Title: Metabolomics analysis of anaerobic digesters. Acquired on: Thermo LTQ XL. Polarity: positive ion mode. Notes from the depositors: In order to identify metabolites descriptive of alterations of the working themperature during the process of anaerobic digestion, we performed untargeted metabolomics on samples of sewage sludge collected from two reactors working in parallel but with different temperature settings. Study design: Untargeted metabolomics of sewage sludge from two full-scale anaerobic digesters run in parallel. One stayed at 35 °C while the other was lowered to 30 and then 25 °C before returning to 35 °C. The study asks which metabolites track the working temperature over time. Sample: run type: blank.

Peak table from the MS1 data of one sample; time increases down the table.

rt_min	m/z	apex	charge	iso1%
6.62	64.015	2.1e5	-	-
6.62	74.096	5.9e4	-	-
6.62	634.451	5.2e3	-	-
6.65	111.066	1.4e4	-	-
6.67	79.989	2.7e5	-	-
6.67	192.141	1.2e4	-	-
6.67	316.321	1.0e4	-	-
6.67	455.347	9.3e3	-	-
6.67	399.999	6.8e3	-	-
6.68	123.091	2.0e5	-	-
6.68	287.116	4.8e4	-	-
6.68	468.388	7.6e3	-	-
6.68	207.159	6.9e3	-	-
6.70	407.205	9.5e3	-	-
6.70	98.919	7.9e3	-	-
6.70	286.108	6.6e3	-	-
6.70	199.039	6.4e3	-	-
6.70	286.249	5.1e3	-	-
6.72	79.989	2.9e5	-	-
6.72	165.109	5.7e4	-	-
6.72	356.352	2.3e4	-	-
6.72	81.044	1.1e4	-	-
6.72	512.414	7.9e3	-	-
6.72	82.052	7.2e3	-	-
6.72	264.216	6.7e3	-	-
6.72	415.324	5.6e3	-	-
6.73	64.015	2.1e5	-	-
6.75	328.321	2.9e4	1	34
6.75	101.073	1.2e4	-	-
6.75	83.060	9.5e3	-	-
6.75	300.290	5.8e3	-	-
6.75	59.062	5.7e3	-	-
6.75	288.117	5.4e3	-	-
6.76	81.988	1.6e4	-	-
6.76	303.308	1.1e4	-	-
6.78	60.044	3.8e5	-	-
6.78	95.060	6.7e3	-	-
6.79	123.091	2.4e5	-	-
6.79	176.139	5.7e4	-	-
6.79	330.336	5.1e4	-	-
6.79	112.896	2.1e4	-	-
6.81	79.989	3.4e5	1	1
6.81	64.015	1.9e5	-	-
6.81	114.091	1.4e4	-	-
6.81	399.358	8.8e3	-	-
6.81	199.188	5.2e3	-	-
6.82	56.049	6.6e3	-	-
6.82	82.052	6.6e3	-	-
6.82	251.185	5.8e3	-	-
6.84	124.087	1.0e4	-	-
6.84	178.125	7.7e3	-	-
6.84	225.134	6.0e3	-	-
6.85	331.340	1.1e4	-	-
6.85	199.180	7.0e3	-	-
6.87	123.091	2.7e5	-	-
6.87	302.305	4.1e4	-	-
6.87	114.092	7.4e3	-	-
6.88	60.044	4.0e5	-	-
6.88	372.347	1.7e4	-	-
6.88	243.288	1.0e4	-	-
6.90	83.060	7.6e3	-	-
6.90	286.106	7.5e3	-	-
6.90	146.095	5.9e3	-	-
6.91	79.989	3.1e5	-	-
6.93	246.206	2.4e5	1	10
6.93	288.117	7.9e3	-	-
6.93	373.350	5.7e3	-	-
6.93	186.221	5.1e3	-	-
6.94	165.109	6.2e4	1	7
6.94	268.097	1.5e4	-	-
6.96	268.098	1.3e4	-	-
6.96	163.132	5.9e3	-	-
6.97	81.988	1.7e4	-	-
6.97	61.047	6.1e3	-	-
6.97	197.164	6.0e3	-	-
6.99	230.248	1.6e4	-	-
6.99	104.992	1.4e4	-	-
7.01	118.086	1.1e5	-	-
7.01	258.279	8.3e3	-	-
7.02	123.091	3.9e5	-	-
7.02	60.044	3.8e5	-	-
7.02	79.989	3.7e5	-	-
7.02	164.103	8.6e3	-	-
7.02	415.324	7.3e3	-	-
7.02	468.389	6.8e3	-	-
7.05	59.059	1.6e4	-	-
7.05	146.093	9.6e3	-	-
7.07	81.044	7.9e3	-	-
7.08	79.989	3.3e5	1	1
7.08	286.107	8.6e3	-	-
7.10	64.015	2.3e5	-	-
7.10	114.892	8.9e3	-	-
7.11	59.053	5.4e3	-	-
7.13	123.091	3.9e5	-	-
7.13	424.363	7.7e3	-	-
7.16	102.068	5.4e3	-	-
7.17	101.069	1.5e4	-	-
7.17	199.188	7.4e3	-	-
7.19	79.989	3.4e5	-	-
7.19	64.015	2.3e5	-	-
